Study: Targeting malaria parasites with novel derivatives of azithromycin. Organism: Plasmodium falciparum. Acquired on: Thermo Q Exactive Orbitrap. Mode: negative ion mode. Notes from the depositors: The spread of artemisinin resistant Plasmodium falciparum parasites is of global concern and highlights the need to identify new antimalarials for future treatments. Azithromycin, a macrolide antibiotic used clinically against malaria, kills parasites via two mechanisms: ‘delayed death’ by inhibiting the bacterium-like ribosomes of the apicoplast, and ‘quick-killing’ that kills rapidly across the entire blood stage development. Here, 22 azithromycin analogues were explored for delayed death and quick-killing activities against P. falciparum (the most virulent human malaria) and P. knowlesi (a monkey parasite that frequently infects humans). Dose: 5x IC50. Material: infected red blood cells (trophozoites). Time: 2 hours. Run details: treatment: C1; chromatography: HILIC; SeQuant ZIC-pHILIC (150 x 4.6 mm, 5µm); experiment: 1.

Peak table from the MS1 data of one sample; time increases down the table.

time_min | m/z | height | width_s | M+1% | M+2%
9.15 | 401.370 | 2.0e5 | 125 | - | -
9.15 | 188.916 | 5.6e4 | 10 | - | -
9.15 | 257.076 | 5.3e4 | 15 | - | -
9.15 | 979.341 | 4.8e4 | 13 | - | -
9.17 | 348.388 | 2.4e5 | 151 | 63 | -
9.17 | 473.859 | 1.7e5 | 4 | - | -
9.17 | 732.093 | 1.3e5 | 19 | - | -
9.17 | 719.263 | 9.1e4 | 9 | - | -
9.17 | 895.367 | 7.3e4 | 7 | - | -
9.17 | 672.823 | 6.4e4 | 5 | - | -
9.17 | 648.117 | 6.0e4 | 11 | - | -
9.17 | 417.976 | 5.0e4 | 23 | - | -
9.17 | 112.015 | 4.8e4 | 20 | - | -
9.17 | 204.913 | 4.7e4 | 7 | - | -
9.17 | 1037.653 | 4.2e4 | 16 | - | -
9.18 | 1056.653 | 7.0e4 | 8 | - | -
9.18 | 939.703 | 5.9e4 | 12 | - | -
9.18 | 325.904 | 5.3e4 | 7 | - | -
9.20 | 495.842 | 9.6e4 | 10 | - | -
9.20 | 296.137 | 6.6e4 | 12 | - | -
9.20 | 100.993 | 6.0e4 | 28 | - | -
9.20 | 381.178 | 4.3e4 | 11 | - | -
9.21 | 802.741 | 2.2e5 | 80 | - | -
9.21 | 931.192 | 5.4e4 | 11 | - | -
9.25 | 736.798 | 1.1e5 | 11 | - | -
9.25 | 855.725 | 9.5e4 | 20 | - | -
9.25 | 686.278 | 7.0e4 | 11 | - | -
9.25 | 772.747 | 6.3e4 | 5 | - | -
9.25 | 904.764 | 5.6e4 | 11 | - | -
9.25 | 527.333 | 4.4e4 | 17 | - | -
9.26 | 377.983 | 8.0e4 | 8 | - | -
9.26 | 800.770 | 7.7e4 | 5 | - | -
9.26 | 702.790 | 6.6e4 | 5 | - | -
9.26 | 100.002 | 5.5e4 | 5 | - | -
9.26 | 275.113 | 5.3e4 | 18 | - | -
9.28 | 100.978 | 6.6e4 | 10 | - | -
9.28 | 725.326 | 5.6e4 | 10 | - | -
9.28 | 719.095 | 4.9e4 | 19 | - | -
9.28 | 157.051 | 4.8e4 | 4 | - | -
9.29 | 811.763 | 9.5e4 | 11 | - | -
9.29 | 371.219 | 7.2e4 | 9 | - | -
9.29 | 524.868 | 6.3e4 | 6 | - | -
9.31 | 983.672 | 1.5e5 | 83 | - | -
9.31 | 754.082 | 1.4e5 | 55 | - | -
9.31 | 886.725 | 9.5e4 | 30 | - | -
9.31 | 170.997 | 8.1e4 | 11 | - | -
9.31 | 772.245 | 7.4e4 | 9 | - | -
9.31 | 1142.616 | 7.3e4 | 22 | - | -
9.31 | 928.719 | 5.7e4 | 4 | - | -
9.31 | 655.290 | 5.2e4 | 29 | - | -
9.33 | 844.724 | 2.4e5 | 91 | - | -
9.33 | 580.315 | 9.8e4 | 10 | - | -
9.33 | 705.797 | 9.5e4 | 14 | - | -
9.33 | 747.788 | 9.3e4 | 16 | - | -
9.33 | 838.059 | 8.7e4 | 16 | - | -
9.33 | 1001.329 | 5.6e4 | 7 | - | -
9.33 | 842.763 | 5.1e4 | 10 | - | -
9.34 | 601.806 | 1.5e5 | 19 | - | -
9.34 | 789.405 | 1.5e5 | 25 | - | -
9.34 | 719.263 | 9.8e4 | 4 | 101 | -
9.36 | 877.707 | 1.9e5 | 31 | - | -
9.36 | 749.761 | 1.1e5 | 59 | - | -
9.36 | 613.298 | 7.8e4 | 16 | - | -
9.36 | 1120.631 | 7.1e4 | 4 | - | -
9.36 | 906.736 | 6.7e4 | 8 | - | -
9.36 | 875.734 | 6.1e4 | 6 | - | -
9.37 | 341.183 | 2.9e5 | 21 | 20 | -
9.37 | 791.741 | 2.8e5 | 91 | - | -
9.37 | 683.439 | 1.8e5 | 24 | - | -
9.37 | 368.384 | 1.7e5 | 99 | - | -
9.37 | 873.379 | 8.3e4 | 9 | - | -
9.37 | 895.367 | 7.4e4 | 4 | - | -
9.37 | 91.639 | 7.0e4 | 41 | - | -
9.37 | 682.123 | 5.6e4 | 8 | - | -
9.37 | 845.728 | 5.4e4 | 11 | - | -
9.39 | 244.130 | 1.9e5 | 30 | - | -
9.39 | 780.759 | 9.6e4 | 12 | - | -
9.39 | 746.756 | 7.4e4 | 10 | - | -
9.39 | 188.916 | 6.6e4 | 12 | - | -
9.39 | 100.997 | 6.4e4 | 10 | - | -
9.39 | 853.751 | 6.0e4 | 22 | - | -
9.39 | 228.969 | 5.6e4 | 12 | - | -
9.39 | 100.973 | 5.0e4 | 12 | - | -
9.39 | 228.901 | 4.8e4 | 12 | - | -
9.41 | 739.262 | 6.9e4 | 7 | - | -
9.42 | 474.314 | 7.9e4 | 27 | - | -
9.42 | 738.111 | 7.3e4 | 18 | - | -
9.42 | 666.781 | 5.6e4 | 36 | - | -
9.42 | 820.779 | 5.5e4 | 8 | - | -
9.44 | 1036.654 | 2.7e5 | 107 | - | -
9.44 | 767.414 | 1.3e5 | 21 | - | -
9.44 | 284.268 | 9.6e4 | 13 | - | -
9.44 | 792.243 | 8.3e4 | 9 | - | -
9.44 | 188.968 | 7.9e4 | 12 | - | -
9.45 | 431.868 | 2.2e5 | 31 | - | -
9.45 | 537.833 | 1.4e5 | 15 | - | -
9.45 | 663.806 | 1.1e5 | 32 | - | -
9.45 | 833.744 | 9.6e4 | 19 | - | -
9.45 | 557.842 | 9.2e4 | 5 | - | -
9.47 | 568.833 | 2.0e5 | 25 | - | -
9.47 | 897.705 | 1.9e5 | 87 | - | -
9.47 | 944.022 | 8.6e4 | 10 | - | -
9.47 | 939.702 | 8.2e4 | 9 | - | -
9.47 | 614.800 | 8.0e4 | 4 | - | -
9.47 | 931.191 | 7.2e4 | 7 | - | -
9.47 | 719.764 | 7.0e4 | 18 | - | -
9.47 | 171.139 | 6.0e4 | 15 | - | -
9.47 | 325.904 | 6.0e4 | 10 | - | -
9.47 | 96.970 | 5.6e4 | 5 | - | -
9.47 | 825.227 | 5.3e4 | 17 | - | -
9.47 | 316.044 | 5.1e4 | 10 | - | -
9.48 | 822.752 | 1.1e5 | 4 | - | -
9.48 | 421.221 | 1.0e5 | 13 | - | -
9.48 | 377.983 | 9.2e4 | 10 | - | -
9.50 | 1089.634 | 9.3e4 | 15 | - | -
9.50 | 504.860 | 8.6e4 | 10 | - | -
9.50 | 686.778 | 5.5e4 | 10 | - | -
9.50 | 238.107 | 4.3e4 | 10 | - | -
9.52 | 674.796 | 1.3e5 | 10 | - | -
9.52 | 864.734 | 8.7e4 | 6 | - | -
9.52 | 666.281 | 8.4e4 | 8 | - | -
9.52 | 817.398 | 8.0e4 | 7 | - | -
9.52 | 641.825 | 7.7e4 | 17 | - | -
9.52 | 898.207 | 6.5e4 | 10 | - | -
9.52 | 420.878 | 6.1e4 | 8 | - | -
9.52 | 966.009 | 5.5e4 | 19 | - | -
9.53 | 295.405 | 9.6e4 | 13 | - | -
9.53 | 599.833 | 7.3e4 | 10 | - | -
9.53 | 188.911 | 7.2e4 | 9 | - | -
9.53 | 164.964 | 5.3e4 | 6 | - | -
9.53 | 730.785 | 3.5e4 | 13 | - | -
9.55 | 314.900 | 2.4e5 | 139 | - | -
9.55 | 203.104 | 1.6e5 | 25 | - | -
9.55 | 368.884 | 1.2e5 | 5 | - | -
9.55 | 707.770 | 9.7e4 | 12 | - | -
9.55 | 739.262 | 6.4e4 | 3 | 91 | -
9.55 | 845.229 | 3.8e4 | 5 | - | -
9.56 | 696.776 | 2.0e5 | 91 | - | -
9.56 | 526.837 | 1.8e5 | 22 | - | -
9.56 | 188.957 | 1.1e5 | 32 | - | -
9.56 | 303.909 | 9.6e4 | 9 | - | -
9.56 | 1116.637 | 5.9e4 | 24 | - | -
9.56 | 103.999 | 3.6e4 | 22 | - | -
9.60 | 826.729 | 8.3e4 | 5 | - | -
9.60 | 272.019 | 6.0e4 | 26 | - | -
9.61 | 251.071 | 7.4e4 | 6 | - | -
9.61 | 190.955 | 5.6e4 | 44 | - | -
9.63 | 188.968 | 8.7e4 | 5 | - | -
9.63 | 188.906 | 8.6e4 | 6 | - | -
9.63 | 122.959 | 7.6e4 | 12 | - | -
9.63 | 122.983 | 7.1e4 | 9 | - | -
9.66 | 167.058 | 8.0e4 | 6 | - | -
9.66 | 347.134 | 6.2e4 | 14 | - | -
9.67 | 369.116 | 6.4e4 | 9 | - | -
9.67 | 612.847 | 3.8e4 | 17 | - | -
9.69 | 769.770 | 7.6e4 | 18 | - | -
9.69 | 739.262 | 6.9e4 | 7 | - | -
9.69 | 187.098 | 6.7e4 | 8 | - | -
9.69 | 451.296 | 3.7e4 | 31 | - | -
9.71 | 437.166 | 2.2e5 | 13 | - | -
9.71 | 204.064 | 7.9e4 | 5 | - | -
9.71 | 459.147 | 7.4e4 | 8 | - | -
9.71 | 248.054 | 6.6e4 | 10 | - | -
9.71 | 188.962 | 6.5e4 | 7 | - | -
9.71 | 193.051 | 3.4e4 | 13 | - | -
9.72 | 303.909 | 9.5e4 | 5 | - | -
9.72 | 273.925 | 8.5e4 | 14 | - | -
9.74 | 329.123 | 7.0e4 | 16 | - | -
9.74 | 325.153 | 3.6e4 | 7 | - | -
9.75 | 100.977 | 8.0e4 | 8 | - | -
9.77 | 317.125 | 1.7e5 | 21 | - | -
9.77 | 524.869 | 7.8e4 | 8 | - | -
9.77 | 228.970 | 6.6e4 | 5 | - | -
9.77 | 259.130 | 3.6e4 | 6 | - | -
9.77 | 417.189 | 3.5e4 | 8 | - | -
9.79 | 547.733 | 9.8e4 | 10 | - | -
9.79 | 295.405 | 9.2e4 | 9 | - | -
9.79 | 364.820 | 8.1e4 | 11 | - | -
9.79 | 168.973 | 6.5e4 | 22 | - | -
9.80 | 441.864 | 8.5e4 | 10 | - | -
9.80 | 122.950 | 6.9e4 | 6 | - | -
9.82 | 262.977 | 9.6e4 | 10 | - | -
9.82 | 379.890 | 7.4e4 | 6 | - | -
9.82 | 813.734 | 5.0e4 | 8 | - | -
9.83 | 864.721 | 7.8e4 | 7 | - | -
9.83 | 749.760 | 7.2e4 | 8 | - | -
9.85 | 197.006 | 2.1e5 | 12 | - | -
9.85 | 401.370 | 1.5e5 | 27 | - | -
9.85 | 302.970 | 1.1e5 | 12 | - | -
9.85 | 206.970 | 7.4e4 | 19 | - | -
9.85 | 773.827 | 6.5e4 | 9 | - | -
9.85 | 112.986 | 5.8e4 | 11 | - | -
9.85 | 351.919 | 4.0e4 | 13 | - | -
9.85 | 736.798 | 3.9e4 | 21 | - | -
9.86 | 526.839 | 1.4e5 | 16 | - | -
9.86 | 758.776 | 1.0e5 | 6 | - | -
9.86 | 739.260 | 8.4e4 | 5 | - | -
9.86 | 580.315 | 7.1e4 | 8 | - | -
9.88 | 674.797 | 1.1e5 | 9 | - | -
9.88 | 368.942 | 8.2e4 | 8 | - | -
